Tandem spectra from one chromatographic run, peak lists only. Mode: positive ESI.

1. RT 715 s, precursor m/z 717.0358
(87.0453 134), (89.0609 999), (101.0611 85), (103.0769 315), (115.0771 64), (117.0928 131)
(133.0880 650), (134.0912 37), (161.1197 111), (175.1359 51), (177.1152 130), (233.1788 67)
(503.3158 210), (504.3184 53)

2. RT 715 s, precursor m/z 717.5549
(87.0453 137), (89.0609 999), (90.0644 111), (101.0612 78), (103.0405 33), (103.0769 211)
(115.0770 45), (117.0928 96), (133.0880 578), (134.0914 95), (161.1197 67), (177.1151 119)
(503.3167 104), (504.3198 162)

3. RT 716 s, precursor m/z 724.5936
(83.0873 152), (85.0965 159), (85.1029 928), (87.0458 215), (89.0547 183), (89.0616 999)
(97.1031 309), (103.0412 566), (117.0936 333), (133.0889 597), (205.1118 144), (311.3390 282)
(369.3825 475), (371.2378 348)

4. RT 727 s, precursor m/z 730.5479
(89.0610 58), (97.1026 270), (99.1183 37), (115.1135 538), (125.0980 999), (127.1137 97)
(133.0881 33), (143.1090 505), (229.2203 24), (267.2004 61), (269.2164 59), (285.2119 24)
(409.3032 56), (411.3193 97)

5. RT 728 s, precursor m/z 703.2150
(87.0453 110), (89.0610 999), (90.0643 109), (133.0881 603), (134.0914 119), (177.1153 123)
(223.0679 96), (285.0157 102), (299.0677 106), (355.0770 244), (356.0777 267), (359.0353 105)
(503.3160 122), (504.3202 144)

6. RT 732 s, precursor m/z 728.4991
(87.0452 268), (89.0609 999), (102.0689 71), (115.0763 66), (117.0929 156), (120.9676 126)
(124.0824 62), (133.0879 533), (164.0116 100), (177.1153 176), (199.1278 62), (221.1419 83)
(267.2000 182), (389.2558 77)

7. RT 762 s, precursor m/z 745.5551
(87.0453 324), (89.0610 999), (95.0869 198), (101.0612 212), (105.0021 129), (109.1023 62)
(117.0927 181), (131.0720 63), (133.0881 600), (177.1152 150), (195.0064 169), (603.5382 54)
(604.5501 661), (677.4902 53)

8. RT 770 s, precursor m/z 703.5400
(87.0453 122), (89.0609 999), (90.0643 132), (131.0723 29), (133.0880 601), (134.0914 112)
(175.0992 23), (177.1152 117), (178.1186 42), (221.1424 31), (503.3159 107), (504.3192 189)

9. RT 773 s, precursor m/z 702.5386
(81.0710 124), (83.0867 70), (89.0610 222), (90.0643 43), (95.0869 142), (97.1026 44)
(109.1028 84), (121.1030 50), (133.0880 129), (135.1189 42), (294.2850 49), (563.5148 999)
(670.4689 67), (670.9699 46)

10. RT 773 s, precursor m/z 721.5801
(87.0453 33), (89.0610 542), (133.0881 375), (177.1150 85), (283.1808 37), (327.2074 395)
(347.2979 55), (348.3000 49), (397.2208 40), (397.2829 929), (398.2238 40), (398.2865 999)
(415.2311 133), (549.4968 34)

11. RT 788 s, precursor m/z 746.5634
(83.0616 31), (87.0454 124), (89.0610 999), (131.0724 37), (133.0882 620), (175.0997 27)
(177.1154 135), (221.1425 38), (547.3437 206), (605.5543 21)

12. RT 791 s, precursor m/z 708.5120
(383.1487 93), (439.2123 375), (495.1497 29), (495.1890 39), (495.2754 999), (551.3396 562)
(607.4034 485), (663.4668 402), (708.5121 41)

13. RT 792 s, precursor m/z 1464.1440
(560.4742 22), (685.4352 999), (685.5723 29), (686.4385 816), (686.5754 34), (799.6157 21)
(801.6926 220), (802.6959 259), (920.6370 20)

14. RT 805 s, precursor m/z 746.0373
(87.0458 127), (89.0546 161), (89.0615 999), (99.0825 65), (115.0778 97), (117.0935 38)
(133.0761 75), (133.0888 599), (157.1259 139), (177.1163 135), (371.2473 45), (429.2947 53)
(547.3466 221), (604.5546 75)

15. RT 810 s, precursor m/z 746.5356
(87.0453 148), (89.0610 999), (99.0819 62), (115.0771 87), (131.0725 34), (133.0881 653)
(157.1249 119), (175.0995 27), (177.1153 138), (221.1422 42), (371.2461 44), (429.2921 39)
(503.3153 25), (547.3436 240)

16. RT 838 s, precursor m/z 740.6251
(87.0453 185), (89.0609 999), (95.0869 147), (101.0612 142), (133.0880 783), (149.0832 87)
(151.1505 134), (177.1152 133), (221.1425 134), (239.1534 272), (351.2808 113), (425.3199 96)
(499.3570 117), (611.4849 149)

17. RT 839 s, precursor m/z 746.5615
(87.0454 125), (89.0611 999), (131.0725 37), (133.0882 636), (175.0997 25), (177.1155 147)
(221.1427 42), (283.1812 25), (503.3163 23), (547.3444 223), (605.5536 20)

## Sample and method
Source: Escherichia coli
Mass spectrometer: Orbitrap ID-X
This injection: method: Orbitrap ID-X LC-MS/MS; extract: XAD resin
Title: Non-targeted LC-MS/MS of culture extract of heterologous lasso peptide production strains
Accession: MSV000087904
